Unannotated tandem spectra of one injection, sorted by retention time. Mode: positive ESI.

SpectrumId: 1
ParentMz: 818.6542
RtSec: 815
mzs: [205.084, 267.130, 280.152, 319.258, 355.265, 391.286, 392.294, 409.213, 435.257, 436.277, 461.231, 462.237, 507.281, 508.281, 532.437, 534.264, 535.270, 535.372, 536.273, 536.704, 537.281, 538.280, 550.413, 551.422, 561.450, 589.478, 595.388, 662.530, 706.544, 814.572, 814.683, 814.969, 815.140, 815.577, 816.580, 818.646]
intensities: [3, 4, 3, 3, 3, 5, 3, 3, 3, 3, 3, 3, 3, 5, 4, 15, 66, 4, 100, 3, 33, 9, 5, 3, 3, 3, 3, 5, 5, 99, 8, 4, 4, 59, 40, 16]

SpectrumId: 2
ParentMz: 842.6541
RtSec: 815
mzs: [146.123, 189.092, 193.090, 207.103, 217.087, 233.081, 235.097, 251.091, 279.088, 280.087, 293.207, 297.102, 298.106, 305.170, 391.306, 503.255, 561.355, 562.353, 565.464, 585.444, 651.472, 673.472, 730.543, 731.498, 733.478, 783.571, 784.585, 785.594, 786.607, 787.608, 839.680, 839.769, 840.370, 840.639, 840.681, 842.663]
intensities: [13, 30, 13, 27, 32, 22, 24, 24, 100, 25, 22, 28, 24, 15, 18, 13, 12, 17, 12, 16, 13, 13, 26, 14, 34, 29, 31, 43, 31, 12, 29, 12, 14, 37, 29, 42]

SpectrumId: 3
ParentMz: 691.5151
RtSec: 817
mzs: [119.126, 122.093, 146.118, 265.170, 391.166, 465.244, 467.261, 468.280, 577.373, 578.379, 579.388, 580.400, 670.634, 671.562, 687.464, 687.501, 688.475, 688.679, 689.238, 689.372, 689.499, 689.569, 691.516]
intensities: [7, 5, 15, 6, 6, 10, 6, 4, 9, 5, 38, 8, 6, 8, 6, 5, 6, 7, 6, 5, 37, 6, 100]

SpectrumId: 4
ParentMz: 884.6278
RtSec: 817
mzs: [122.096, 217.115, 242.957, 279.086, 309.222, 328.153, 346.186, 374.163, 375.167, 392.170, 445.268, 448.242, 476.406, 547.272, 579.298, 584.629, 591.269, 606.282, 607.290, 608.294, 609.279, 610.271, 712.484, 772.490, 773.511, 824.607, 825.615, 881.568, 881.644, 882.602, 884.627]
intensities: [11, 5, 7, 7, 5, 10, 5, 10, 7, 8, 5, 7, 7, 15, 7, 6, 7, 24, 40, 19, 13, 5, 19, 10, 6, 9, 13, 6, 6, 8, 100]

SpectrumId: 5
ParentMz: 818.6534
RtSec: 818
mzs: [122.092, 146.119, 157.108, 207.103, 207.142, 302.710, 305.162, 354.318, 392.281, 438.278, 462.246, 463.236, 464.269, 508.282, 509.281, 534.260, 535.270, 536.276, 537.279, 537.368, 537.413, 538.277, 550.417, 551.417, 563.463, 594.392, 643.462, 660.560, 663.544, 814.575, 814.738, 815.492, 815.582, 815.698, 816.582, 818.657]
intensities: [6, 12, 6, 6, 8, 8, 8, 9, 22, 8, 9, 6, 8, 10, 6, 25, 81, 97, 43, 13, 7, 7, 8, 6, 11, 10, 7, 6, 8, 100, 9, 9, 76, 8, 24, 51]

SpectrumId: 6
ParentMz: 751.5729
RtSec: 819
mzs: [124.085, 128.105, 146.118, 243.140, 469.309, 502.444, 626.331, 635.464, 707.526, 709.386, 709.526, 710.387, 711.382, 747.489, 747.525, 747.647, 748.520, 748.603, 748.712, 749.518, 749.637, 751.569]
intensities: [6, 7, 17, 9, 9, 16, 8, 6, 6, 20, 6, 18, 15, 6, 7, 6, 12, 7, 7, 26, 7, 100]

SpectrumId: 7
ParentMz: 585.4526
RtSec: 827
mzs: [105.089, 108.080, 119.088, 122.097, 123.118, 129.967, 137.137, 157.096, 161.116, 163.148, 165.131, 197.126, 213.132, 229.192, 257.136, 289.357, 298.215, 311.130, 333.180, 364.256, 485.363, 529.385, 541.383, 543.460, 566.464, 566.567, 568.398, 581.586, 582.385, 582.452, 582.501, 582.593, 583.433, 583.484, 583.599, 585.447]
intensities: [6, 7, 4, 13, 8, 5, 5, 5, 7, 6, 8, 4, 5, 4, 4, 5, 4, 5, 10, 4, 4, 15, 4, 4, 4, 4, 5, 5, 5, 11, 13, 9, 9, 7, 8, 100]

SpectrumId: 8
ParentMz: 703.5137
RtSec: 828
mzs: [109.098, 122.101, 146.119, 147.119, 171.123, 177.092, 185.112, 233.076, 314.196, 461.250, 479.256, 480.268, 591.385, 592.385, 700.467, 700.530, 700.673, 701.337, 701.434, 701.544, 703.511]
intensities: [10, 8, 8, 5, 5, 4, 6, 8, 6, 5, 10, 8, 29, 13, 9, 10, 8, 4, 5, 4, 100]

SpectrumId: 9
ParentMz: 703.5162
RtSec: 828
mzs: [123.097, 146.120, 217.107, 236.143, 363.275, 374.268, 405.196, 428.356, 442.118, 479.265, 480.260, 481.453, 491.353, 591.386, 591.467, 592.394, 593.401, 645.509, 699.438, 699.685, 700.381, 700.568, 700.639, 701.469, 701.550, 703.511]
intensities: [2, 6, 3, 3, 2, 1, 3, 2, 2, 15, 2, 2, 2, 24, 1, 7, 2, 1, 2, 1, 1, 3, 2, 3, 2, 100]

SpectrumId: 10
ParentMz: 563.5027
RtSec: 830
mzs: [109.101, 111.114, 122.069, 137.097, 147.117, 161.131, 163.114, 173.127, 183.115, 209.116, 211.113, 237.109, 278.133, 310.311, 340.180, 350.238, 365.235, 390.221, 465.401, 467.419, 493.442, 509.429, 521.370, 523.397, 544.383, 544.452, 546.514, 550.550, 558.058, 560.390, 560.445, 560.519, 561.397, 561.461, 561.521, 563.506]
intensities: [12, 8, 10, 12, 20, 17, 10, 15, 9, 17, 16, 8, 9, 18, 12, 12, 13, 12, 16, 11, 14, 11, 19, 18, 9, 13, 15, 9, 9, 34, 14, 100, 39, 23, 81, 69]

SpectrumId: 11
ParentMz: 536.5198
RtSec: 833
mzs: [133.102, 186.145, 227.148, 243.131, 308.261, 443.362, 491.406, 494.405, 497.394, 499.385, 518.453, 518.494, 519.450, 531.755, 533.352, 533.425, 534.380, 534.422, 534.501, 536.516]
intensities: [10, 8, 8, 6, 7, 10, 9, 7, 7, 7, 7, 7, 6, 5, 6, 11, 14, 23, 54, 100]

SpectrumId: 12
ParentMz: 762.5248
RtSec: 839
mzs: [98.072, 100.076, 100.112, 120.132, 146.115, 236.135, 383.137, 439.200, 440.199, 441.207, 495.265, 496.269, 551.326, 552.332, 575.404, 607.392, 608.394, 663.455, 663.594, 664.195, 664.455, 665.461, 725.377, 759.574, 760.573, 762.516]
intensities: [5, 8, 5, 5, 11, 5, 5, 12, 6, 4, 60, 21, 47, 19, 5, 13, 10, 100, 3, 4, 57, 14, 5, 5, 5, 18]

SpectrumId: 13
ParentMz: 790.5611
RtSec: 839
mzs: [114.107, 122.098, 123.091, 124.088, 128.107, 129.111, 130.159, 131.163, 141.097, 439.202, 439.778, 495.268, 496.273, 543.879, 551.327, 552.334, 607.380, 663.450, 664.460, 665.455, 786.829, 787.611, 788.507, 788.613]
intensities: [3, 4, 9, 8, 100, 5, 14, 5, 4, 7, 4, 9, 8, 2, 7, 3, 5, 14, 7, 5, 4, 2, 4, 4]

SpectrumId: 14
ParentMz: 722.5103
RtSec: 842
mzs: [439.197, 440.210, 495.266, 496.271, 497.268, 551.327, 552.331, 663.454, 664.457, 665.459, 685.437, 686.438]
intensities: [6, 3, 18, 4, 3, 11, 4, 22, 9, 3, 100, 32]

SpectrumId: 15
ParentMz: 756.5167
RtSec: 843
mzs: [94.065, 95.067, 146.119, 181.051, 209.080, 236.062, 253.075, 254.066, 383.212, 423.196, 439.203, 495.264, 503.451, 535.322, 536.315, 537.410, 647.450, 648.452, 649.451, 663.462, 687.441, 697.349, 711.388, 753.021, 753.407, 753.528, 753.595, 754.578, 754.686, 756.515]
intensities: [100, 19, 15, 18, 22, 13, 18, 14, 35, 17, 24, 38, 16, 70, 24, 13, 70, 62, 20, 74, 20, 15, 17, 14, 14, 12, 21, 23, 43, 54]

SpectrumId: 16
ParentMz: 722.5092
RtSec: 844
mzs: [439.199, 495.268, 496.271, 497.281, 551.330, 552.333, 663.454, 664.461, 665.460, 685.437, 686.439]
intensities: [5, 18, 9, 2, 11, 3, 23, 10, 4, 100, 22]

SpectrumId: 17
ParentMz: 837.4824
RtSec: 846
mzs: [62.979, 141.121, 146.117, 147.122, 163.089, 172.104, 173.083, 173.119, 175.124, 176.104, 176.144, 178.125, 191.186, 223.071, 266.185, 266.997, 268.012, 288.994, 291.194, 292.200, 299.194, 532.364, 565.275, 581.236, 583.253, 583.325, 583.437, 584.252, 585.254, 585.461, 587.469, 833.599, 834.564, 835.555, 835.664, 837.481]
intensities: [6, 6, 21, 5, 6, 8, 10, 6, 14, 6, 17, 6, 6, 7, 7, 6, 6, 6, 24, 5, 7, 6, 5, 38, 33, 7, 6, 7, 8, 6, 6, 7, 7, 6, 6, 100]

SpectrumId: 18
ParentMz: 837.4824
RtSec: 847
mzs: [146.116, 175.120, 176.140, 270.986, 291.194, 292.190, 293.214, 299.055, 299.186, 301.061, 315.278, 329.030, 551.504, 561.454, 563.456, 564.468, 581.236, 582.236, 583.256, 583.437, 584.253, 585.442, 616.529, 833.593, 834.509, 834.630, 835.506, 835.572, 837.480]
intensities: [7, 3, 3, 5, 9, 4, 6, 2, 3, 4, 3, 4, 3, 4, 3, 3, 18, 10, 33, 4, 9, 3, 3, 4, 4, 4, 3, 4, 100]

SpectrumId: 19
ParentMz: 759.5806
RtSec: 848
mzs: [93.903, 122.094, 126.070, 133.095, 136.110, 146.117, 147.124, 148.106, 236.073, 279.184, 285.187, 391.278, 405.185, 423.199, 435.235, 475.305, 476.420, 500.443, 517.307, 518.317, 535.322, 536.325, 537.334, 647.449, 648.448, 649.458, 656.315, 664.464, 675.581, 689.643, 746.458, 756.504, 757.401, 757.458, 757.547, 759.573]
intensities: [1, 2, 1, 1, 2, 3, 1, 1, 1, 1, 1, 1, 1, 5, 1, 1, 1, 2, 4, 2, 10, 6, 1, 30, 14, 2, 1, 1, 2, 1, 2, 1, 1, 1, 2, 100]

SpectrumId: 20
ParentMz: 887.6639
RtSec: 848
mzs: [146.115, 147.088, 224.143, 225.136, 531.237, 552.281, 591.253, 608.365, 623.417, 775.544, 776.535, 829.658, 884.791, 885.651, 887.657]
intensities: [11, 6, 9, 8, 7, 5, 12, 8, 6, 7, 8, 6, 7, 11, 100]

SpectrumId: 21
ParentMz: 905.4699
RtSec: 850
mzs: [146.117, 179.061, 195.101, 241.158, 339.113, 357.201, 395.173, 581.274, 583.264, 584.261, 605.498, 626.274, 769.445, 770.966, 837.475, 838.475, 839.470, 840.473, 901.657, 903.563, 905.468]
intensities: [29, 8, 9, 9, 6, 13, 5, 16, 8, 6, 5, 6, 7, 8, 100, 29, 15, 10, 6, 14, 46]

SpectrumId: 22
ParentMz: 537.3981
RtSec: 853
mzs: [109.027, 111.040, 127.038, 132.993, 157.099, 172.989, 217.098, 232.129, 239.230, 287.105, 534.369, 534.500, 535.403, 537.396]
intensities: [6, 8, 5, 5, 4, 5, 8, 6, 10, 9, 5, 8, 5, 100]

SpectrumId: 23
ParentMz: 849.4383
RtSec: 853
mzs: [201.021, 263.132, 264.937, 282.944, 300.951, 311.155, 311.261, 312.261, 313.269, 314.965, 316.961, 338.971, 356.967, 358.975, 372.978, 374.987, 376.004, 376.985, 385.184, 386.192, 387.186, 393.011, 394.985, 549.488, 553.200, 593.196, 595.202, 611.197, 612.197, 613.200, 614.208, 615.216, 623.436, 728.571, 847.427, 849.433]
intensities: [8, 8, 11, 11, 18, 10, 32, 17, 20, 19, 16, 21, 15, 14, 9, 68, 10, 25, 9, 13, 8, 10, 9, 9, 10, 17, 16, 13, 15, 18, 11, 8, 8, 8, 16, 100]

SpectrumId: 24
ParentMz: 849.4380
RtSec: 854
mzs: [200.971, 208.991, 209.084, 235.012, 241.071, 259.045, 266.931, 280.949, 282.943, 311.257, 312.155, 312.268, 313.273, 314.967, 316.968, 322.957, 338.971, 356.978, 358.976, 367.181, 374.992, 375.995, 376.984, 386.193, 387.197, 388.200, 393.003, 394.990, 551.198, 593.189, 611.204, 612.216, 613.210, 615.202, 847.429, 849.433]
intensities: [18, 13, 12, 12, 22, 12, 13, 16, 21, 62, 12, 14, 61, 24, 18, 12, 13, 30, 13, 24, 97, 12, 77, 16, 20, 21, 36, 17, 12, 21, 28, 13, 21, 15, 13, 100]

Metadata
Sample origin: Cyanobacteria
Acquired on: maXis
Preparation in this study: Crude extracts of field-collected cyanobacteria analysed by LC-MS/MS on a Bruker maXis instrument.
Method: maXis LC-MS/MS
Material: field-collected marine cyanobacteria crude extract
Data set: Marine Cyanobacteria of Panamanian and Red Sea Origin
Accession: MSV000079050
